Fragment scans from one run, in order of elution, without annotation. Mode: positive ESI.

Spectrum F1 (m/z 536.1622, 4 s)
149.0447(46.9)
167.0552(15.2)
221.0838(10.5)
223.0632(9.7)
281.0508(56.4)
299.0614(100.0)
341.0173(7.5)
344.9758(19.4)
359.0280(15.6)
415.0360(44.2)

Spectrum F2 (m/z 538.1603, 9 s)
149.0447(100.0)
151.0413(23.0)
167.0553(26.0)
281.0508(44.2)
283.0479(51.7)
299.0616(83.3)
300.0618(39.3)
301.0585(95.4)
346.9736(43.4)
417.0345(27.0)

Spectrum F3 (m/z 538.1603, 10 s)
281.0153(7.6)
282.0181(3.8)
283.0774(11.5)
505.1620(36.2)
520.2416(7.4)
521.1978(100.0)

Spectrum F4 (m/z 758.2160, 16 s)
149.0447(65.6)
167.0553(25.8)
221.0842(38.5)
225.0426(35.3)
281.0509(56.9)
299.0615(100.0)
341.0176(35.0)
355.0696(45.4)
359.0282(77.5)
415.0360(48.5)

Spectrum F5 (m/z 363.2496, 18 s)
99.0364(36.8)
148.9664(23.2)
247.0543(100.0)
265.1333(20.2)
303.1685(9.7)
317.0342(7.5)
319.0765(8.8)
345.2059(47.8)
346.2162(14.1)
354.3466(8.2)

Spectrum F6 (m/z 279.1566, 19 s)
149.0611(25.6)
163.1055(8.0)
201.1487(9.8)
205.0806(100.0)
221.1734(7.9)
237.2018(20.8)
243.1421(13.1)
251.1562(9.1)
261.1811(68.6)
262.2398(8.3)

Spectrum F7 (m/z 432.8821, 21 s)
208.9472(6.0)
211.0042(10.4)
318.9771(21.2)
320.9634(100.0)
322.9599(66.4)
323.8473(4.2)
345.1925(6.0)
414.6807(8.5)
415.3774(27.0)
416.3627(10.4)

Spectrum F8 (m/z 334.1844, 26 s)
101.0339(40.6)
109.0130(31.3)
115.1133(33.8)
139.0008(30.0)
148.9698(29.0)
169.0766(62.0)
171.1229(51.6)
299.2866(39.7)
316.2900(70.1)
317.2352(100.0)

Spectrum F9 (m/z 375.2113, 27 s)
197.2544(12.3)
263.0939(24.0)
279.0966(13.1)
315.1499(31.4)
330.1975(14.3)
331.0696(19.5)
340.3228(12.7)
348.0397(17.0)
357.1003(100.0)
358.2304(59.6)

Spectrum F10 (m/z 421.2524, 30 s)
127.1369(11.8)
207.0920(13.7)
339.1064(18.1)
358.2260(19.4)
361.1320(28.7)
362.1158(13.1)
376.2604(35.3)
377.1364(39.6)
403.2715(100.0)
404.0421(16.8)

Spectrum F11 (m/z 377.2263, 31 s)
195.0933(9.0)
218.8449(9.9)
263.2525(7.9)
265.1539(10.0)
317.1017(24.0)
319.1235(13.3)
333.2011(26.7)
342.1582(9.6)
359.2568(100.0)
360.1124(26.5)

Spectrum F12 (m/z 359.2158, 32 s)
197.0798(10.3)
255.2050(16.2)
271.1509(26.9)
273.1391(17.0)
277.2351(10.5)
299.0792(30.3)
314.3900(18.5)
315.1974(13.7)
341.2292(100.0)
342.1241(43.4)

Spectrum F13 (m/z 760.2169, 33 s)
149.0444(57.4)
221.0840(35.4)
281.0504(48.8)
299.0614(100.0)
301.0578(59.2)
355.0681(38.1)
357.0670(37.2)
359.0284(48.1)
361.0251(39.6)
417.0345(47.2)

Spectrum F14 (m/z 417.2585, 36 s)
343.1195(25.0)
357.0304(45.4)
357.9831(18.7)
359.0878(18.3)
373.2787(17.2)
374.0447(14.4)
381.4078(21.9)
382.2851(17.9)
399.2484(100.0)
400.2981(71.5)

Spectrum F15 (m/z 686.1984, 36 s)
221.0840(42.1)
341.0176(41.5)
343.0154(41.7)
355.0696(70.9)
357.0669(90.3)
359.0279(85.6)
360.0284(42.1)
361.0258(98.1)
429.0876(45.3)
431.0862(100.0)

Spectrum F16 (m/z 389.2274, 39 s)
326.3615(26.6)
329.2593(29.2)
331.0771(11.7)
343.1828(23.3)
344.2856(20.7)
345.1594(25.9)
353.1144(12.5)
371.0715(100.0)
372.2337(68.8)
373.2647(16.7)

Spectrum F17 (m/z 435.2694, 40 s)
210.9948(12.1)
320.8905(59.4)
322.9238(100.0)
324.9265(46.1)
361.2175(15.3)
363.2841(12.1)
375.1855(37.7)
417.1496(47.0)
418.2835(14.1)
429.7092(11.6)

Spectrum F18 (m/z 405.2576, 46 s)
317.1889(11.6)
341.3098(13.1)
345.1033(35.6)
347.1498(22.4)
347.9754(15.2)
361.0916(12.3)
369.2346(12.5)
370.6830(15.1)
387.1616(100.0)
388.3535(24.1)

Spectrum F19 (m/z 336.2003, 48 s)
114.9720(12.0)
234.1941(10.5)
251.1852(8.9)
285.2223(9.9)
291.1932(12.0)
299.8311(7.7)
301.2021(21.6)
318.2331(63.6)
319.0887(100.0)
336.1979(18.8)

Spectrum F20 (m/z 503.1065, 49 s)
221.1047(20.0)
281.0306(100.0)
341.0962(19.7)
371.1614(10.4)
414.9796(38.1)
442.9989(10.7)
445.3600(14.1)
459.1674(15.0)
485.2244(33.0)
486.1702(15.0)

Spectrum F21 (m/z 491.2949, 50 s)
361.1117(27.9)
403.2032(33.0)
431.1389(38.2)
433.0616(18.7)
445.2995(16.3)
447.5182(20.6)
456.2347(16.0)
473.2415(100.0)
474.1413(39.1)
482.0830(18.0)

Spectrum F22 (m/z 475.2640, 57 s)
285.2236(20.4)
345.2420(22.2)
387.2299(23.4)
412.1869(16.7)
415.1212(26.7)
417.2160(24.5)
431.1710(22.9)
439.3322(17.2)
457.2776(100.0)
458.2241(61.0)

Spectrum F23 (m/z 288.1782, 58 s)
123.1190(6.1)
153.0068(5.2)
178.2211(4.5)
211.0793(7.0)
226.8193(5.8)
229.1426(4.8)
243.9348(9.5)
253.1863(17.6)
270.2062(25.2)
271.1158(100.0)

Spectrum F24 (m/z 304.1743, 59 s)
137.0812(15.7)
174.1852(16.7)
218.9322(27.5)
232.2233(13.6)
241.0906(21.5)
263.2461(38.8)
272.3008(15.2)
286.3105(56.1)
287.1928(100.0)
304.1764(54.6)

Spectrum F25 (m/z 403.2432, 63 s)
255.1548(51.4)
271.2259(21.5)
329.2014(75.7)
341.2049(25.4)
343.0833(45.2)
359.1061(34.0)
359.9535(18.5)
361.2328(24.8)
385.1864(100.0)
386.3118(87.0)

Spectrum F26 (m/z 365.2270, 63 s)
96.0973(69.3)
113.0596(81.3)
123.1167(100.0)
141.0861(63.4)
156.8549(70.3)
251.9263(86.1)
260.8235(64.2)
300.1068(87.0)
326.8951(63.1)
346.3324(67.8)

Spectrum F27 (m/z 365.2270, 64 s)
193.0567(7.7)
247.1544(9.4)
265.1560(7.9)
289.2101(7.7)
305.1690(31.6)
307.1617(12.2)
319.3731(8.5)
321.1148(20.5)
347.2447(100.0)
348.1037(30.6)

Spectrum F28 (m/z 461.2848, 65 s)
255.2335(15.2)
357.2218(18.0)
384.3761(16.5)
399.2884(23.5)
401.2577(53.0)
417.1842(46.8)
418.0093(14.2)
425.1931(15.5)
443.1887(100.0)
444.2423(54.0)

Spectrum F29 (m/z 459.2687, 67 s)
237.1208(11.7)
239.2183(14.7)
399.2734(24.9)
401.0955(11.1)
402.4287(12.4)
403.2973(100.0)
429.0064(10.9)
441.2097(83.4)
442.2878(79.1)
450.7729(16.3)

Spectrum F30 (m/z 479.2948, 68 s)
279.0502(10.9)
349.3199(17.6)
391.2691(29.5)
405.3167(11.2)
416.6640(12.0)
419.1330(29.3)
421.1777(26.6)
434.9900(30.6)
461.3467(100.0)
462.3443(34.4)

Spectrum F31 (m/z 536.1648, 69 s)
149.0446(48.5)
167.0551(15.5)
221.0838(10.7)
223.0631(9.5)
281.0508(57.1)
299.0613(100.0)
341.0173(7.4)
344.9757(19.9)
359.0281(15.2)
415.0358(43.9)

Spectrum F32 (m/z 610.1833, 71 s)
149.0446(16.6)
221.0837(25.0)
239.0943(16.1)
281.0506(12.5)
285.0092(29.0)
299.0613(22.2)
355.0692(100.0)
400.9842(10.9)
415.0361(10.7)
418.9946(7.6)

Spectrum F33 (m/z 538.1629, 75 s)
149.0447(91.5)
151.0414(27.2)
167.0552(31.7)
281.0508(46.7)
283.0481(48.4)
299.0614(71.3)
300.0617(40.4)
301.0585(100.0)
346.9739(45.2)
417.0341(32.3)

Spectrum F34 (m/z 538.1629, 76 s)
281.1386(7.2)
283.0966(10.2)
505.1731(32.4)
521.1260(100.0)

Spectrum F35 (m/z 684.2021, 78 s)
149.0447(27.6)
221.0839(34.1)
225.0424(30.1)
239.0943(20.6)
285.0092(22.3)
299.0615(17.1)
341.0173(47.3)
355.0693(62.7)
359.0280(100.0)
429.0883(36.2)

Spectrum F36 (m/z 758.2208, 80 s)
149.0448(63.5)
221.0840(38.2)
225.0426(30.5)
239.0946(22.7)
281.0509(55.1)
299.0616(100.0)
341.0175(29.9)
355.0696(45.3)
359.0284(68.1)
415.0362(53.8)

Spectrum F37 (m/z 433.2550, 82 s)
98.9842(100.0)
208.9528(21.9)
210.9497(30.0)
212.9474(3.4)
320.9196(5.8)

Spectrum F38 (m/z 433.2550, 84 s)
208.9632(6.6)
211.0072(10.3)
319.0092(10.6)
320.9359(100.0)
321.9334(6.8)
322.9600(71.3)
345.1668(7.7)
397.2602(5.7)
415.2792(30.0)
416.3987(22.6)

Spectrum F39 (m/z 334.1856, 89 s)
115.0957(19.7)
131.1237(22.4)
167.2037(29.7)
169.1073(31.0)
171.0547(39.1)
257.1023(19.8)
271.1889(30.6)
299.2763(21.7)
316.2198(62.1)
317.2406(100.0)

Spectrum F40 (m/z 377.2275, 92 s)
247.2189(19.1)
275.1973(19.8)
289.1290(25.8)
317.0460(41.1)
333.1283(20.0)
335.2331(17.2)
342.2938(23.0)
359.2529(100.0)
360.1100(55.3)
361.0150(21.2)

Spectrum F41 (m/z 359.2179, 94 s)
211.0499(24.9)
255.0618(31.9)
267.1950(18.3)
269.2237(17.7)
271.1251(31.8)
299.0892(86.4)
315.1811(31.4)
341.1166(100.0)
342.0855(75.5)
359.2161(43.1)

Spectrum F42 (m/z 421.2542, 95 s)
154.9962(15.2)
277.2459(17.9)
333.2466(23.4)
361.0491(39.5)
363.2069(29.6)
376.7558(27.0)
377.7511(13.6)
386.2241(12.7)
403.3582(100.0)
404.2026(47.9)

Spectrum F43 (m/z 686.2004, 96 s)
149.0445(46.6)
225.0426(39.2)
341.0179(42.3)
343.0157(44.8)
355.0688(47.1)
357.0674(54.2)
359.0279(94.1)
360.0273(47.2)
361.0256(100.0)
431.0868(37.5)

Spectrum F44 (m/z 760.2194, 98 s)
149.0448(66.5)
221.0841(45.0)
281.0507(54.0)
299.0616(100.0)
300.0619(35.2)
301.0593(55.4)
355.0696(47.6)
359.0284(49.9)
361.0264(45.1)
417.0345(54.3)

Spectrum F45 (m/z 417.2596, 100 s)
329.1419(19.4)
330.2245(10.9)
356.9530(39.9)
373.1443(18.5)
375.2862(20.8)
381.3432(14.9)
382.3237(21.9)
399.2764(100.0)
400.2777(30.3)
400.9746(15.1)

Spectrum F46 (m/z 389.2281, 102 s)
183.1704(14.2)
261.3192(12.0)
315.1490(15.8)
326.2581(13.2)
329.1086(34.7)
345.2543(26.3)
347.9549(11.3)
354.2354(16.8)
371.2269(72.1)
372.2115(100.0)

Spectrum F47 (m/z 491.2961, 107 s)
402.1285(13.3)
403.1087(21.2)
430.9779(50.7)
432.1726(21.3)
433.0370(14.0)
446.7395(28.3)
447.7567(21.2)
456.1909(17.3)
473.2581(100.0)
474.2734(36.6)

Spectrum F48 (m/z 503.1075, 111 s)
221.1529(14.6)
281.0390(100.0)
341.1294(20.9)
415.2651(53.4)
443.3218(10.8)
444.8110(13.5)
445.4467(12.7)
459.2263(10.6)
485.3262(44.1)
486.4400(16.9)

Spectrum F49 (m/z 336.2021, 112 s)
201.1481(18.5)
269.2487(14.3)
273.0553(17.7)
276.0626(37.8)
283.0388(21.0)
295.1076(13.9)
300.2090(15.8)
301.1811(85.2)
318.2292(83.6)
319.1935(100.0)

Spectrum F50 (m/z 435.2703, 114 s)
98.9841(100.0)
208.9517(4.4)
210.9498(18.0)
212.9468(3.9)

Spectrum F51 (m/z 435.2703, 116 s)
320.9651(32.2)
323.0075(100.0)
324.9589(36.2)
347.1301(10.5)
357.2076(7.1)
375.1371(22.6)
391.0438(13.3)
400.3140(8.6)
417.3391(63.4)
418.2616(14.6)

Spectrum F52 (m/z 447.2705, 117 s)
141.1778(13.7)
289.2657(14.2)
307.2867(6.6)
373.1965(4.4)
387.2172(7.9)
402.4028(4.8)
403.2851(6.0)
429.2770(19.6)
430.2622(18.0)
431.1445(100.0)

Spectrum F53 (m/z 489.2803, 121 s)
327.1906(25.0)
357.2354(31.2)
429.2042(40.7)
431.2504(26.7)
445.1162(38.1)
446.0695(33.3)
454.2914(21.7)
471.3485(100.0)
472.2608(22.4)
481.0665(25.0)

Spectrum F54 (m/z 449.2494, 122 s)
201.1141(14.4)
319.1160(22.2)
386.9696(26.8)
389.1381(54.2)
404.1282(16.2)
407.3723(16.8)
413.3168(18.5)
431.2391(100.0)
432.3509(32.7)
433.1942(68.8)

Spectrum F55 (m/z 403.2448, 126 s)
289.2267(11.0)
326.3072(11.9)
343.1186(39.4)
344.0616(10.2)
347.1964(11.1)
360.2133(13.7)
367.3170(16.5)
385.2028(100.0)
386.2719(82.2)
395.4460(12.2)

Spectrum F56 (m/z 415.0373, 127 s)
209.0638(31.2)
210.8905(23.5)
327.1085(90.3)
341.1798(24.0)
354.9642(51.4)
357.2698(43.9)
371.2773(27.0)
379.3680(54.4)
397.3600(100.0)
398.3215(57.2)

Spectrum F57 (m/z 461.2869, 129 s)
328.7987(9.0)
345.1936(9.2)
371.2858(10.5)
401.2779(31.1)
409.3806(8.6)
415.5068(15.9)
417.0311(16.0)
421.2272(9.7)
443.4864(100.0)
444.2948(34.8)

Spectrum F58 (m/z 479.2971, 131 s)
265.1165(15.5)
405.1173(14.1)
419.1176(33.1)
420.0167(11.6)
435.3135(36.3)
436.0791(13.1)
438.2729(8.6)
443.1965(15.0)
461.2664(100.0)
462.2627(17.0)

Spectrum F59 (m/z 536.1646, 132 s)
149.0448(50.4)
167.0553(16.7)
221.0841(9.1)
223.0633(10.6)
281.0510(56.1)
299.0616(100.0)
341.0176(8.6)
344.9760(22.3)
359.0283(16.7)
415.0362(47.1)

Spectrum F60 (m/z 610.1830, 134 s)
149.0448(17.1)
221.0841(24.4)
239.0946(16.8)
281.0510(12.7)
285.0095(27.6)
299.0616(23.2)
355.0697(100.0)
400.9847(10.8)
415.0363(10.2)
418.9950(7.8)

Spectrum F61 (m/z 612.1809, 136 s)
149.0446(22.2)
221.0838(27.6)
239.0944(17.5)
285.0092(23.0)
287.0060(17.8)
299.0612(18.2)
355.0693(58.6)
356.0698(36.4)
357.0670(100.0)
402.9821(14.6)

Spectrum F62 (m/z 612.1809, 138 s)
221.1076(3.5)
222.1938(3.6)
281.0696(4.5)
283.0310(3.4)
355.1260(65.5)
356.1480(36.3)
357.1088(100.0)
373.1999(8.3)
579.2758(11.2)
595.2847(7.4)

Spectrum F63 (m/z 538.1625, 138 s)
149.0446(100.0)
151.0412(26.6)
167.0551(31.9)
281.0507(51.0)
283.0478(53.3)
299.0612(90.0)
300.0617(40.6)
301.0584(93.2)
346.9734(41.7)
417.0340(35.1)

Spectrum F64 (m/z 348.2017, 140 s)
155.1813(9.5)
169.1081(9.3)
213.1562(8.3)
257.9293(7.6)
260.2036(9.4)
291.0895(7.5)
304.1147(8.8)
313.2348(25.6)
330.1422(45.1)
331.1315(100.0)

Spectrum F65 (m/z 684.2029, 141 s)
149.0447(26.8)
221.0840(32.9)
225.0426(28.3)
239.0944(20.8)
285.0090(17.7)
299.0613(17.5)
341.0173(46.2)
355.0695(54.9)
359.0282(100.0)
429.0884(38.6)

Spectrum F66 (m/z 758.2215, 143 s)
149.0444(45.2)
221.0837(30.1)
225.0425(23.4)
281.0507(57.5)
299.0612(100.0)
341.0169(29.6)
355.0692(45.2)
359.0279(62.6)
415.0356(56.4)
429.0876(32.5)

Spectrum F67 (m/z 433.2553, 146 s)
98.9842(100.0)
208.9527(22.4)
210.9498(28.7)
212.9455(4.0)
320.9178(4.6)
322.9162(3.1)

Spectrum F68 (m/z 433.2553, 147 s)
209.0518(7.9)
211.0441(10.8)
318.9991(15.9)
320.9349(100.0)
322.0675(12.6)
322.9190(82.6)
345.2709(3.8)
398.3264(4.5)
415.2999(24.0)
416.2654(22.9)

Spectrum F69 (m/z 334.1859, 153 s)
97.0605(15.4)
101.0002(20.7)
115.0997(15.2)
171.1748(19.6)
204.2134(15.9)
271.2071(15.8)
289.2755(17.2)
299.2152(16.7)
316.2115(83.5)
317.1906(100.0)

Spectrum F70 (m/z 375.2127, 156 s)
277.1385(8.1)
312.3126(6.6)
329.2557(8.5)
331.1931(100.0)
339.2977(7.5)
340.2047(11.9)
343.3020(14.2)
347.1933(8.2)
357.2575(76.7)
358.1788(33.9)

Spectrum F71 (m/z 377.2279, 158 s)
297.1217(10.1)
331.1292(12.8)
333.2693(9.4)
341.1939(13.5)
342.2262(10.6)
345.1643(21.2)
359.2044(100.0)
360.2165(33.5)
368.0470(20.6)
368.8894(10.0)

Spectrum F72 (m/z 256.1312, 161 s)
156.1385(12.9)
174.1490(100.0)
256.1314(25.1)

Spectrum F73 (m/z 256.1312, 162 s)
174.1653(100.0)
174.8202(9.1)
195.1849(10.4)
196.1768(10.3)
238.1617(10.4)

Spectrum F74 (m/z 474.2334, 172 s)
216.1299(97.9)
260.1173(100.0)
298.2239(9.2)
342.2396(8.1)
411.2910(17.8)
429.2761(16.6)
439.3000(16.2)
456.3943(27.3)
457.3270(60.4)
465.8287(29.4)

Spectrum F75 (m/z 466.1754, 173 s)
409.1885(12.9)
410.1935(5.8)
447.4432(3.1)
448.4364(14.5)
449.2396(100.0)
457.1785(19.9)
457.8210(5.1)

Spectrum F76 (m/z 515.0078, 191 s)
104.9922(36.9)
186.9950(100.0)
268.9981(53.1)

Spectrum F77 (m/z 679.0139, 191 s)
104.9923(10.3)
186.9951(42.7)
268.9983(100.0)

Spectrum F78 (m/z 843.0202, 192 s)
515.0647(20.3)
597.1550(6.5)
677.8217(3.2)
679.0757(100.0)
760.1208(3.0)
761.1008(38.2)

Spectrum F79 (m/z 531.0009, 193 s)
104.9923(10.2)
144.9845(19.0)
186.9951(24.7)
202.9692(5.1)
203.0650(8.4)
226.9874(100.0)
268.9981(24.6)

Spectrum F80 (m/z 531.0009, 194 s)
367.0407(5.6)
449.0292(11.4)
473.0233(36.1)
487.0633(100.0)

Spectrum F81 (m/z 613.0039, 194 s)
104.9920(5.6)
144.9845(6.6)
186.9949(15.6)
203.0645(5.9)
226.9873(100.0)
268.9980(45.8)
285.0680(5.7)
308.9909(6.1)
357.0677(4.8)
390.9943(6.3)

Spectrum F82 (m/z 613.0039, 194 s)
355.1698(3.0)
356.1561(3.6)
357.1206(7.2)
358.1409(4.3)
449.0481(8.6)
531.1172(20.5)
554.1594(3.3)
555.0710(34.4)
567.8199(4.9)
569.0680(100.0)

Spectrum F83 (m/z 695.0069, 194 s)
104.9928(3.7)
106.9009(3.6)
128.9534(10.4)
186.9949(21.5)
203.0647(6.1)
226.9874(100.0)
268.9986(51.9)
284.9711(5.5)
285.0715(6.8)
390.9921(9.6)

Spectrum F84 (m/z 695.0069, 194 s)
487.1833(3.1)
530.9706(25.0)
613.0942(12.6)
635.4671(3.8)
637.0476(44.7)
650.2968(12.7)
651.0734(100.0)
677.4232(10.7)
678.5731(3.1)
686.2017(3.6)

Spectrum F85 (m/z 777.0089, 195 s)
429.2867(6.7)
613.0833(15.3)
647.5345(6.9)
695.1290(24.1)
701.4120(13.1)
719.0676(39.8)
733.0229(100.0)
744.8214(6.3)
747.8705(11.0)
759.6567(9.6)

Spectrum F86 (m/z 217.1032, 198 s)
83.0693(44.4)
98.1270(84.3)
113.1481(39.9)
138.0892(71.7)
155.0966(83.3)
156.1528(44.4)
185.2058(31.1)
187.1261(55.3)
199.2095(100.0)
200.2032(28.0)

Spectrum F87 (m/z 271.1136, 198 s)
104.9923(3.2)
123.0413(11.9)
125.0208(5.2)
128.9533(81.6)
132.9868(3.6)
137.0570(9.4)
140.1431(9.6)
197.0780(39.6)
213.0223(5.7)
271.1136(100.0)

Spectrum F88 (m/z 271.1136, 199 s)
123.0398(18.7)
136.9835(30.7)
140.1521(8.9)
189.0644(6.8)
197.0827(100.0)
197.9172(7.3)
225.2013(15.6)
227.1541(10.2)
239.1871(19.3)
253.1820(46.8)

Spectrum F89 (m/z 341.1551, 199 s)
128.9533(100.0)
137.0572(3.7)
164.9203(5.7)
181.0836(5.0)
183.0622(6.2)
209.0780(17.8)
234.9173(16.8)
267.1198(14.5)
324.9863(4.7)
341.1565(38.2)

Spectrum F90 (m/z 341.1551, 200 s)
181.0503(17.0)
183.1694(17.3)
193.1299(30.7)
197.1422(18.9)
209.1056(98.1)
223.1558(16.3)
253.2517(24.9)
267.2313(100.0)
281.2640(31.5)
323.2025(68.7)

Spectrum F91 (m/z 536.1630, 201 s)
149.0448(50.4)
167.0553(15.7)
221.0840(9.2)
223.0633(10.3)
281.0510(58.5)
299.0615(100.0)
341.0176(7.8)
344.9760(20.8)
359.0282(15.5)
415.0361(46.6)

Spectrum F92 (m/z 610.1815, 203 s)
149.0447(16.2)
221.0839(23.9)
239.0945(16.6)
281.0509(12.0)
285.0094(28.1)
299.0615(22.3)
355.0695(100.0)
400.9843(10.9)
415.0361(9.7)
418.9951(7.1)

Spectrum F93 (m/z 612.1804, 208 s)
149.0446(22.2)
221.0837(28.7)
239.0943(23.8)
285.0093(25.5)
287.0060(18.9)
299.0611(21.4)
355.0693(68.4)
356.0700(39.2)
357.0671(100.0)
417.0342(15.9)

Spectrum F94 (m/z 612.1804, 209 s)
221.1814(5.1)
281.0941(4.4)
355.0508(53.8)
356.0822(41.1)
357.0524(100.0)
371.1011(4.0)
373.1577(7.0)
579.2280(5.4)
594.2123(3.5)
595.2607(6.8)

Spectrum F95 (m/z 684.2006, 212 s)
149.0447(23.9)
221.0840(35.5)
225.0426(25.7)
239.0945(24.6)
285.0089(13.8)
299.0612(15.6)
341.0173(49.9)
355.0694(83.9)
359.0281(100.0)
429.0881(83.8)

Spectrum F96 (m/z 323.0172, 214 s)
123.1647(18.0)
138.0620(16.9)
155.1196(19.6)
210.0647(17.0)
263.1476(39.1)
279.2357(25.8)
280.1826(19.4)
287.1825(15.8)
304.2379(20.5)
305.2992(100.0)

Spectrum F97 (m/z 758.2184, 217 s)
149.0445(44.8)
221.0838(33.7)
225.0422(26.6)
281.0507(57.9)
299.0612(100.0)
341.0166(29.4)
355.0691(43.7)
359.0279(65.6)
415.0354(58.5)
429.0879(28.6)

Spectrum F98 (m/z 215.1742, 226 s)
74.0742(87.1)
97.0687(32.6)
116.1014(18.2)
123.0434(37.7)
138.0929(56.2)
155.1514(21.2)
156.1233(100.0)
182.1383(26.9)
197.1273(48.3)
198.1063(23.8)

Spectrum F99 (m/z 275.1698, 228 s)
194.1258(69.9)
211.9551(36.0)
212.1339(43.8)
240.1303(100.0)
257.1431(38.8)
258.1406(85.3)

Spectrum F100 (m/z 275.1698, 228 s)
215.1705(9.0)
217.1927(6.5)
233.1686(8.4)
239.1753(4.1)
240.1728(18.9)
243.1959(9.5)
247.0598(4.7)
257.1818(38.4)
258.1516(100.0)
275.1672(19.8)

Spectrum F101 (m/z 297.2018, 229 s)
151.0725(12.1)
165.0881(26.1)
195.0985(100.0)
227.1248(72.5)
297.2027(43.1)

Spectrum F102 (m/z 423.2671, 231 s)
133.0851(100.0)
160.8421(81.0)
248.8851(83.3)
252.9499(74.7)
279.7587(78.0)
401.8798(88.9)
406.6983(72.1)

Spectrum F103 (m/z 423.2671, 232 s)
223.1628(8.1)
253.0898(7.5)
283.0995(8.1)
363.2872(14.1)
365.2772(19.3)
377.2565(7.3)
391.2616(8.7)
405.3402(47.9)
406.3300(27.2)
414.8061(100.0)

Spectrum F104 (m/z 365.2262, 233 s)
277.1272(11.3)
302.2199(8.9)
305.2033(15.0)
307.1987(19.4)
319.3123(10.5)
328.9532(9.0)
330.1270(10.1)
333.1615(16.1)
347.1893(100.0)
348.2282(14.5)

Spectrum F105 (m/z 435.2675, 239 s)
98.9841(100.0)
123.0416(6.5)
137.0566(4.3)
197.0782(6.0)
208.9516(5.9)
210.9497(18.6)
212.9467(7.8)
213.1087(5.0)
255.1203(8.8)
307.0893(4.2)

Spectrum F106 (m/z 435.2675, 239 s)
187.1976(35.7)
321.0625(38.6)
322.9958(100.0)
324.9661(37.7)
329.2331(30.7)
377.3134(25.9)
403.3810(36.7)
417.1610(52.3)
418.1433(29.0)
426.6524(37.6)

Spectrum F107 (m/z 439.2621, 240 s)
151.0725(40.4)
163.0720(33.6)
165.0880(27.3)
195.0983(100.0)
223.1047(37.5)
239.1001(22.6)
307.1537(20.9)
351.2100(21.3)
365.1913(18.4)
381.1866(36.6)

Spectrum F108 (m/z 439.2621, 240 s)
223.0894(12.9)
239.1698(22.1)
307.2773(14.3)
365.2920(8.6)
375.2898(100.0)
379.2207(16.5)
381.3180(22.4)
407.2072(31.1)
409.2631(50.9)
421.3507(51.9)

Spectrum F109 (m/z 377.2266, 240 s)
123.1174(36.5)
133.0856(56.0)
151.0730(53.8)
153.0878(77.1)
165.0880(100.0)
239.1636(56.4)
243.0880(47.6)
251.1625(74.3)
257.1032(88.6)
330.9925(34.1)

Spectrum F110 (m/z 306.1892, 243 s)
103.0135(41.2)
131.8393(39.5)
141.0405(41.4)
169.0783(48.9)
187.8070(45.3)
217.1433(100.0)
221.2311(49.0)
288.1605(86.1)

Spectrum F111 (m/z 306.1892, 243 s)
185.1533(12.7)
187.7728(14.5)
190.1228(11.6)
217.1635(21.7)
243.2156(25.4)
257.1330(8.3)
262.2930(9.1)
271.2372(12.7)
288.1987(100.0)
289.2314(66.0)

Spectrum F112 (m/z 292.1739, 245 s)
131.0438(57.0)
145.0331(8.5)
169.1127(22.5)
229.1587(4.3)
257.1862(8.5)
275.1902(100.0)
276.1308(3.7)

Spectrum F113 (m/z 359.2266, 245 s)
123.0415(100.0)
137.0570(45.6)
143.1172(20.4)
165.0517(11.5)
179.0676(16.2)
197.0778(62.0)
211.0934(46.5)
271.1123(34.5)
271.1501(11.9)
285.1303(24.0)

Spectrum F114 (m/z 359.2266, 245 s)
123.0356(31.3)
136.9882(21.7)
143.0552(65.8)
197.0817(23.4)
211.0545(39.5)
271.0831(100.0)
285.1202(49.3)
327.2123(22.0)
341.2328(36.6)
359.2287(21.5)

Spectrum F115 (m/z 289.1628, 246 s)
138.1274(7.2)
156.1375(8.0)
157.1422(10.4)
199.1326(45.4)
200.1359(32.3)
207.9219(5.8)
247.1309(6.7)
257.1342(5.8)
271.1688(10.9)
289.1624(100.0)

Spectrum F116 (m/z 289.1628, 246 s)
156.1801(30.2)
184.1665(43.5)
188.1608(21.5)
199.1464(34.8)
200.1751(20.7)
243.1287(16.7)
256.9220(30.9)
261.2528(16.9)
271.1657(100.0)
272.1006(82.5)

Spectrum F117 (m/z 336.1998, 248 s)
101.1287(10.0)
115.0452(24.7)
123.1533(37.3)
169.1803(20.1)
201.1767(26.0)
251.1919(22.7)
261.1575(16.1)
301.1347(69.2)
318.3126(54.2)
319.2059(100.0)

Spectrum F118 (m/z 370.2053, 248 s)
89.0191(3.6)
133.0136(6.2)
177.0749(16.0)
221.0424(6.6)
265.1014(21.6)
352.2698(5.2)
353.1750(100.0)

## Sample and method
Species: Homo sapiens
Acquired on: LTQ Orbitrap Velos
This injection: time: 48 h; material: primary lung fibroblasts; treatment: icMERS-CoV infection; method: lipidomics LC-MS/MS, HSST3 column, positive mode
Study: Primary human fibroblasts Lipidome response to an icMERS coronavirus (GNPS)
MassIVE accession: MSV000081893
